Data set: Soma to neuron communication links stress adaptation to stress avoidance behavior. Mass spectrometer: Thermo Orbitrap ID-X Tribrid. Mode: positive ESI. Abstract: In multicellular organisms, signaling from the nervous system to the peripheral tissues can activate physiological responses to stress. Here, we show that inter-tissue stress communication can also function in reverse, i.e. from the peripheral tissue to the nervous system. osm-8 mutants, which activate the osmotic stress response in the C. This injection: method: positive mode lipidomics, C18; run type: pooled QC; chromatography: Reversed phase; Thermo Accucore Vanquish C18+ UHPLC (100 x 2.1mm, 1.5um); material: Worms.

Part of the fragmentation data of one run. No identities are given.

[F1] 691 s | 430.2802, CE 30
51.931 (99.46),
61.910 (86.47),
85.949 (95.80),
93.100 (95.17),
270.035 (100.00)

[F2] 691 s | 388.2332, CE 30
56.907 (66.75),
76.991 (62.30),
88.112 (100.00),
199.011 (62.35)

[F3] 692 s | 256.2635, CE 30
136.388 (18.87),
142.150 (18.66),
177.605 (20.13),
256.265 (100.00)

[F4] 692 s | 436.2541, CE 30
59.083 (41.04),
75.074 (39.23),
149.023 (100.00)

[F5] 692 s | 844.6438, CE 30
146.982 (67.19),
184.074 (100.00),
397.665 (18.79),
472.729 (19.64),
662.522 (60.55),
786.523 (21.81)

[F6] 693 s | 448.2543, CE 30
73.727 (63.77),
88.112 (100.00),
125.796 (68.65),
253.608 (64.36)

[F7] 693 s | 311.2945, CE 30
50.594 (88.04),
55.920 (80.08),
112.348 (100.00)

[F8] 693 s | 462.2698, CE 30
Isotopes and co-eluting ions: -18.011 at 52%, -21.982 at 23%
52.488 (79.54),
111.755 (100.00),
113.485 (80.13),
139.841 (88.53),
198.398 (91.16)

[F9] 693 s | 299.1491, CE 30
62.973 (96.00),
72.962 (77.49),
100.038 (79.74),
259.760 (100.00)

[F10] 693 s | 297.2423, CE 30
125.893 (79.35),
129.089 (72.51),
246.842 (100.00),
279.231 (92.24)

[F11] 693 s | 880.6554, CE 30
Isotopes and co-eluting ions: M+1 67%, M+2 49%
98.135 (15.28),
184.073 (100.00),
210.098 (16.00),
226.843 (15.84),
305.979 (21.13)

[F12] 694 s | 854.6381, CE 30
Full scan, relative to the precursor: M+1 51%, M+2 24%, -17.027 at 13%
150.186 (6.00),
184.073 (100.00),
189.916 (6.37),
343.723 (5.44),
460.727 (7.50)

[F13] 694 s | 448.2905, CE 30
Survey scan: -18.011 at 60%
76.995 (81.88),
88.112 (91.80),
104.140 (100.00),
284.166 (88.92)

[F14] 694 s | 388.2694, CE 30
53.000 (62.11),
69.967 (86.38),
88.112 (100.00),
166.024 (66.75)

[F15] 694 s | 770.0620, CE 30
86.096 (8.15),
146.982 (23.17),
184.073 (100.00),
586.492 (5.75),
597.488 (4.88),
721.478 (4.58)

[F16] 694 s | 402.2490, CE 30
111.941 (100.00),
148.014 (95.75),
186.098 (95.75),
259.302 (94.29)

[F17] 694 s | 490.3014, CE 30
55.524 (67.24),
88.112 (100.00),
96.801 (66.70),
108.614 (67.92),
187.006 (71.48),
294.075 (67.43)

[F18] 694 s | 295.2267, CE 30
50.390 (96.97),
57.378 (100.00),
63.833 (95.36)

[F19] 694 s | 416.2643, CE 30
62.775 (76.86),
64.408 (53.76),
69.764 (64.11),
88.112 (100.00),
105.222 (54.88),
182.489 (58.35),
221.500 (64.84)

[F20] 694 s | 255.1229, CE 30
59.042 (90.23),
123.836 (89.26),
203.045 (100.00)

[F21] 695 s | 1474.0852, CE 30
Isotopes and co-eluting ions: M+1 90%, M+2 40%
184.073 (100.00),
185.078 (4.19),
758.571 (4.69),
759.571 (5.60)

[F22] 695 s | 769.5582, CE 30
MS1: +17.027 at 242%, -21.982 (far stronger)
86.096 (12.32),
146.982 (38.28),
184.052 (5.58),
184.073 (100.00),
490.331 (10.27),
575.507 (4.39),
585.488 (4.15),
586.494 (15.33),
597.486 (7.38),
710.485 (8.52),
721.477 (6.66),
769.560 (4.89)

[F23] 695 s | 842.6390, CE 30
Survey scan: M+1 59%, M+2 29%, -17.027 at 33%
116.807 (7.56),
184.073 (100.00),
185.326 (8.58),
519.433 (9.11),
698.759 (8.81)

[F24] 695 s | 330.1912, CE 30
89.311 (92.77),
164.039 (83.89),
172.358 (76.86),
187.403 (87.16),
257.936 (100.00)

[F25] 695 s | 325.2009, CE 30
61.326 (100.00),
131.284 (99.02)

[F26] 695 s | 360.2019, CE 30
50.222 (100.00),
90.769 (92.92)

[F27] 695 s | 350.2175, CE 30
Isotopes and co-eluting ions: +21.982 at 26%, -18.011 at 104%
53.462 (80.37),
69.873 (80.62),
71.033 (83.98),
81.312 (87.26),
82.248 (100.00),
82.724 (77.00),
85.050 (89.75),
87.257 (88.53),
89.185 (80.32),
98.615 (86.52),
181.815 (76.81)

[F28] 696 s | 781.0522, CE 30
86.096 (19.68),
146.982 (100.00),
184.073 (4.63),
453.239 (4.92),
575.503 (28.30),
576.507 (10.83),
597.485 (44.53),
598.489 (18.38),
721.477 (27.56),
722.481 (11.73)

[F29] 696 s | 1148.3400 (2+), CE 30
174.697 (7.46),
184.073 (100.00),
298.583 (7.16),
490.331 (28.32),
597.490 (13.32),
721.480 (20.31),
722.487 (11.94),
758.567 (12.70),
780.547 (35.67),
781.552 (14.07),
1293.383 (9.11)

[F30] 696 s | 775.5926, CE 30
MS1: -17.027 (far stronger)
184.073 (100.00),
185.076 (31.40),
186.077 (21.02)

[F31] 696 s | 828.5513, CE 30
93.599 (43.07),
184.074 (100.00),
184.127 (38.77),
407.704 (40.28)

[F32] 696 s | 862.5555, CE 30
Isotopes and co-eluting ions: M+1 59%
146.982 (88.33),
162.915 (19.91),
169.970 (18.12),
184.073 (100.00),
222.190 (21.08),
271.926 (23.13),
575.502 (36.01),
597.487 (74.95),
721.475 (67.63),
780.551 (85.60)

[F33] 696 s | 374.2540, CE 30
71.300 (90.43),
82.307 (87.16),
119.242 (100.00),
158.911 (83.98),
226.081 (93.51)

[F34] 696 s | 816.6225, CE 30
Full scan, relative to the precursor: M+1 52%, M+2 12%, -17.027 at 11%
184.073 (100.00),
758.568 (8.31)

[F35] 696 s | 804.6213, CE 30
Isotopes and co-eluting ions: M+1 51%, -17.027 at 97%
184.073 (100.00),
192.429 (6.22),
196.079 (5.60),
196.402 (5.40),
353.525 (6.42),
801.462 (7.62)

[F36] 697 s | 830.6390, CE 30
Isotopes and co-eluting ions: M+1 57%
146.981 (29.22),
184.073 (100.00),
647.502 (35.33),
648.505 (5.66),
771.500 (7.89),
772.589 (4.62)

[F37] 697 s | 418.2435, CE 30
125.974 (88.09),
191.439 (90.72),
285.056 (100.00)

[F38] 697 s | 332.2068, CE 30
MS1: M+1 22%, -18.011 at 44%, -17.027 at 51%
69.174 (77.59),
71.844 (86.52),
101.059 (80.18),
123.191 (76.61),
311.009 (100.00)

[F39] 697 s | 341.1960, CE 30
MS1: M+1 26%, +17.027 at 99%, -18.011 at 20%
52.370 (83.25),
66.864 (100.00),
174.043 (81.54),
186.268 (85.74),
235.890 (89.45)

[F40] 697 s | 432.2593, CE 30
50.996 (50.34),
88.112 (100.00),
134.930 (51.32),
159.065 (54.10),
195.093 (53.03),
262.274 (48.29)

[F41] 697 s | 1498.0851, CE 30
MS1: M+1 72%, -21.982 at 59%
184.073 (100.00),
758.562 (11.44)

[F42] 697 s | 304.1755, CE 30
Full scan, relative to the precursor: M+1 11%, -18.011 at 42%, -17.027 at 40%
59.760 (76.71),
88.734 (100.00),
145.930 (86.33)

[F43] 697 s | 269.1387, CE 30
95.867 (87.21),
105.023 (80.86),
108.057 (100.00),
123.080 (86.62),
164.077 (96.92)

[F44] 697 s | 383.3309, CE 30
54.006 (20.86),
143.825 (21.28),
166.052 (20.81),
281.700 (25.05),
383.331 (100.00)

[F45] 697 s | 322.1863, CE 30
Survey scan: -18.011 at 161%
74.934 (100.00),
97.055 (94.43),
127.873 (94.24),
140.148 (83.94),
164.880 (84.57),
192.893 (94.53),
206.077 (89.94),
236.086 (89.99),
267.312 (91.16),
277.853 (93.31),
290.997 (86.43),
301.318 (93.65),
318.736 (88.43),
320.293 (82.42)

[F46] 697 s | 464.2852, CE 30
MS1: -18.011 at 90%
59.905 (85.06),
84.720 (84.91),
92.180 (82.13),
126.723 (100.00),
184.009 (84.13)

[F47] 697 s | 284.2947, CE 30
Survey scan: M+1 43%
56.680 (40.72),
56.737 (43.33),
57.662 (40.14),
80.643 (39.72),
110.427 (39.09),
208.004 (40.38),
208.396 (41.89),
284.294 (100.00)

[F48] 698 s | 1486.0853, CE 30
184.073 (100.00),
758.569 (10.78)

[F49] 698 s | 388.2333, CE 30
53.012 (35.79),
58.030 (38.45),
65.095 (33.96),
88.112 (100.00),
125.926 (33.72),
219.211 (31.59)

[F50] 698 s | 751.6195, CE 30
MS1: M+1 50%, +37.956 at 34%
97.101 (4.36),
184.169 (26.22),
202.107 (7.15),
302.197 (14.53),
311.296 (4.96),
368.352 (100.00),
368.407 (6.25),
369.356 (5.75),
394.366 (5.32),
611.502 (8.88),
651.523 (19.90),
751.618 (92.14)

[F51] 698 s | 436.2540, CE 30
51.852 (36.62),
75.892 (36.13),
76.889 (38.31),
84.500 (30.25),
149.023 (100.00),
192.625 (36.74)

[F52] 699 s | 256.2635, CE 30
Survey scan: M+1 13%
63.977 (27.08),
86.065 (28.32),
111.043 (31.93),
242.194 (26.71),
256.265 (100.00)

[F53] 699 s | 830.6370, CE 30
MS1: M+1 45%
88.985 (5.63),
146.981 (27.27),
184.073 (100.00),
185.077 (14.07),
322.277 (6.43),
406.686 (6.34),
471.858 (6.24),
606.210 (5.83),
648.501 (35.16),
772.501 (10.39)

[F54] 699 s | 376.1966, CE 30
50.138 (65.38),
88.112 (100.00),
99.043 (79.64),
123.081 (93.55),
125.428 (62.06)

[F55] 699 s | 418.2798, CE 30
57.005 (54.00),
67.435 (57.23),
78.005 (60.74),
88.112 (100.00),
122.570 (58.94),
184.243 (57.42),
190.749 (62.30)

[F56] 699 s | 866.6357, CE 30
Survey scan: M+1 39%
112.386 (7.95),
184.073 (100.00),
234.308 (9.94),
259.185 (9.32)

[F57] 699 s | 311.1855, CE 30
50.724 (100.00),
123.080 (93.60),
149.992 (80.22)

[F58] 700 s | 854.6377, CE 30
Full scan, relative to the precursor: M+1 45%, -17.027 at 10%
122.837 (4.10),
184.073 (100.00)

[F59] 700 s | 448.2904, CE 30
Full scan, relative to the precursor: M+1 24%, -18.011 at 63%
58.577 (34.08),
72.141 (34.74),
88.112 (100.00),
96.719 (33.62),
101.572 (36.96),
384.847 (34.81),
402.227 (41.11)

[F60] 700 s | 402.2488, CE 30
88.112 (100.00),
212.394 (36.74)

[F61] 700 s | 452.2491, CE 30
89.060 (100.00),
122.158 (68.21),
133.085 (87.40),
181.015 (55.66),
197.894 (63.92)

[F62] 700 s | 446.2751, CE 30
88.112 (100.00),
170.990 (47.00),
231.760 (50.34),
275.166 (44.02),
314.886 (43.68)

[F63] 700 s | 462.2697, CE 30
80.377 (58.45),
88.112 (100.00),
116.634 (59.38),
357.188 (55.76)

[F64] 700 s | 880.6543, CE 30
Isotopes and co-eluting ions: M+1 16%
135.037 (15.43),
155.191 (12.21),
184.073 (100.00),
190.014 (10.49),
305.979 (13.45),
687.747 (11.19),
733.099 (12.45)

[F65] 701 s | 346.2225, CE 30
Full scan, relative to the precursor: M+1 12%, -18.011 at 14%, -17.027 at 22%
65.909 (96.19),
88.112 (92.87),
195.247 (100.00),
231.557 (93.36),
272.494 (92.24)

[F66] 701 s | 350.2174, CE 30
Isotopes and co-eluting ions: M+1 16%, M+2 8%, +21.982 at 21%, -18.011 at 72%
52.752 (100.00),
58.110 (86.13),
61.118 (85.30),
61.122 (97.36),
70.128 (98.68),
80.326 (88.53),
82.585 (89.21),
107.600 (78.47),
112.492 (79.15),
215.738 (90.33)

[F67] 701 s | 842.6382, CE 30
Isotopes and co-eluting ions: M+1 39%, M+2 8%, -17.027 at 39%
125.249 (5.51),
132.376 (6.10),
184.073 (100.00),
622.707 (6.27),
728.908 (5.77)

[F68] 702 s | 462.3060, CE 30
59.060 (77.83),
74.023 (77.20),
88.112 (100.00),
167.948 (70.75),
170.036 (78.56)

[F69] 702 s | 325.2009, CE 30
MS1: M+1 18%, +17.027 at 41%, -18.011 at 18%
158.865 (97.71),
183.892 (94.63),
221.200 (88.57),
230.903 (100.00),
308.822 (90.67)

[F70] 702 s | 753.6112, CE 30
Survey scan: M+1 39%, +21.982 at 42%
184.073 (100.00)

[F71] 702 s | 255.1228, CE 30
97.065 (89.45),
195.140 (100.00),
213.258 (79.35),
235.257 (84.52)

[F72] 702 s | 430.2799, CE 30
78.449 (58.40),
82.721 (53.27),
84.232 (57.28),
88.112 (100.00),
88.488 (53.52),
111.736 (58.69),
135.540 (47.00),
140.819 (54.05)

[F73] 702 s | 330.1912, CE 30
69.155 (84.42),
86.989 (97.27),
96.342 (88.28),
125.431 (100.00)

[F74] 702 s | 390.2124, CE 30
57.070 (14.70),
88.112 (19.40),
149.023 (100.00),
169.086 (20.69)

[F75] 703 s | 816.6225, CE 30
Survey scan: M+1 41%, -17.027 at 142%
184.073 (100.00),
196.931 (5.79),
297.323 (5.05),
306.368 (5.52),
321.985 (5.67)

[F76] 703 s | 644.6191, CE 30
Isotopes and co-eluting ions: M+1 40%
71.783 (36.55),
76.606 (29.88),
89.060 (45.00),
111.647 (29.05),
121.681 (30.83),
121.705 (31.52),
130.384 (29.32),
133.086 (100.00)

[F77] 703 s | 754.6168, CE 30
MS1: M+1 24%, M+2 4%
184.073 (100.00),
185.077 (13.23)

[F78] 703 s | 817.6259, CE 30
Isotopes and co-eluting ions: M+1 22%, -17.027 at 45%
86.096 (22.80),
146.982 (57.81),
184.073 (38.04),
613.514 (17.66),
635.502 (100.00),
759.490 (38.96)

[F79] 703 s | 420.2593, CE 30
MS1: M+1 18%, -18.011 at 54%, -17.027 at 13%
78.705 (74.17),
92.816 (81.88),
97.559 (82.28),
153.910 (80.27),
187.959 (90.43),
372.185 (100.00)

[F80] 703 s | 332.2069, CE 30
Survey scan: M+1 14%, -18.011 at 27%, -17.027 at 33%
78.875 (98.68),
98.913 (85.55),
123.963 (100.00),
209.116 (97.46),
216.835 (95.51)

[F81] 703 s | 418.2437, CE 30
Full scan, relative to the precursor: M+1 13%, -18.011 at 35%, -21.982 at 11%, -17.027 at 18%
86.880 (63.09),
88.112 (100.00),
102.128 (58.35),
295.211 (53.56),
326.083 (57.67)

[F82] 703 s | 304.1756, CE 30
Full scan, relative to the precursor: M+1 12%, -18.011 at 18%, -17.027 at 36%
67.890 (80.91),
99.681 (100.00),
215.624 (82.86),
239.586 (75.93)

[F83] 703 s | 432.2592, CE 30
88.112 (100.00),
223.986 (43.77),
283.314 (38.28),
410.402 (35.86)

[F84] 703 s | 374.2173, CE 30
88.112 (100.00),
95.063 (52.20),
180.878 (58.01),
352.197 (59.91)

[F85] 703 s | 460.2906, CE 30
79.076 (57.57),
82.880 (62.65),
88.112 (100.00),
159.066 (99.07),
383.321 (61.96)

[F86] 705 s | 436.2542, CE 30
58.725 (74.95),
64.606 (64.99),
68.901 (71.48),
102.264 (77.69),
115.477 (68.85),
149.023 (100.00),
402.506 (70.26),
430.283 (73.05)

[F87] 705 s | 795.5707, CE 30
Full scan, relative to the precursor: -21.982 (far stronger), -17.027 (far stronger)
184.073 (100.00)

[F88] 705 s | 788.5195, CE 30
120.966 (25.12),
144.030 (10.11),
164.009 (22.73),
184.073 (100.00),
185.077 (41.46),
186.078 (21.08),
285.758 (9.76),
647.502 (39.67)

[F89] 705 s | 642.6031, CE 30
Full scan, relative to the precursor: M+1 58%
120.518 (71.19),
120.843 (100.00),
140.851 (74.02),
199.386 (75.20),
294.712 (78.56)

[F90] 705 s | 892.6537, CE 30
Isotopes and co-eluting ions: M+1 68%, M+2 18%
184.073 (100.00),
209.915 (4.89),
215.246 (5.62),
255.117 (4.83)

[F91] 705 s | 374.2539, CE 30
52.248 (100.00),
222.493 (93.26)
